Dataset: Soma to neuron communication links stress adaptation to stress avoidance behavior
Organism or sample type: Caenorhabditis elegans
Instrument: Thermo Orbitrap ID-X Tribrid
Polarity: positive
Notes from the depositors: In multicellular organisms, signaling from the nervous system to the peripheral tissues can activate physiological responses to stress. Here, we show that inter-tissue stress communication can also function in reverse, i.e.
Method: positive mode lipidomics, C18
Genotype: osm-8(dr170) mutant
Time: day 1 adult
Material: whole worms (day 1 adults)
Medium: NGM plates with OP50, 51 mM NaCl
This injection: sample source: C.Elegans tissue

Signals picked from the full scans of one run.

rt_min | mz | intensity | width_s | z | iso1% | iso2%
18.73 | 688.621 | 7.6e5 | 6 | 1 | 51 | -
18.73 | 658.611 | 3.0e5 | 6 | - | - | -
18.73 | 711.697 | 2.7e5 | 6 | - | - | -
18.76 | 816.648 | 4.0e5 | 8 | 1 | 50 | -
18.81 | 1030.783 | 2.3e5 | 8 | 1 | 70 | 30
18.83 | 708.614 | 5.7e5 | 8 | 1 | 46 | -
18.83 | 720.614 | 3.7e5 | 8 | - | - | -
18.83 | 736.646 | 2.9e5 | 11 | 1 | 48 | -
18.83 | 1004.768 | 2.6e5 | 8 | 1 | 73 | 28
18.83 | 748.645 | 2.0e5 | 9 | - | - | -
18.83 | 682.598 | 1.7e5 | 6 | - | - | -
18.83 | 656.583 | 1.3e5 | 11 | - | - | -
18.83 | 746.629 | 1.0e5 | 12 | - | - | -
18.89 | 598.577 | 4.9e5 | 5 | - | - | -
18.91 | 772.645 | 1.2e5 | 8 | - | - | -
18.91 | 982.783 | 1.0e5 | 9 | - | - | -
18.91 | 999.811 | 1.0e5 | 14 | - | - | -
18.96 | 886.692 | 1.3e5 | 9 | - | - | -
19.01 | 962.724 | 4.9e5 | 5 | 1 | 66 | -
19.04 | 1019.786 | 1.9e5 | 15 | - | - | -
19.06 | 780.629 | 7.2e5 | 6 | 1 | 60 | -
19.06 | 638.645 | 4.3e5 | 6 | 1 | 50 | -
19.06 | 826.691 | 1.4e5 | 6 | - | - | -
19.09 | 762.661 | 6.4e5 | 6 | 1 | 58 | -
19.09 | 696.614 | 3.0e5 | 8 | 1 | 58 | -
19.09 | 739.585 | 2.9e5 | 6 | - | - | -
19.09 | 1013.826 | 1.9e5 | 8 | 1 | 50 | 33
19.09 | 996.799 | 1.8e5 | 6 | - | - | -
19.09 | 784.645 | 1.5e5 | 8 | - | - | -
19.09 | 775.656 | 1.4e5 | 12 | - | - | -
19.12 | 642.603 | 5.5e5 | 8 | 1 | 45 | -
19.12 | 647.559 | 3.6e5 | 8 | 1 | 51 | -
19.12 | 607.566 | 3.0e5 | 6 | - | - | -
19.12 | 798.661 | 1.4e5 | 6 | - | - | -
19.14 | 662.644 | 6.1e5 | 6 | 1 | 47 | -
19.14 | 702.637 | 3.9e5 | 6 | - | - | -
19.14 | 970.783 | 1.2e5 | 11 | - | - | -
19.17 | 650.645 | 3.2e5 | 11 | 1 | 51 | -
19.17 | 1018.783 | 2.4e5 | 15 | - | - | -
19.17 | 596.598 | 1.9e5 | 9 | - | - | -
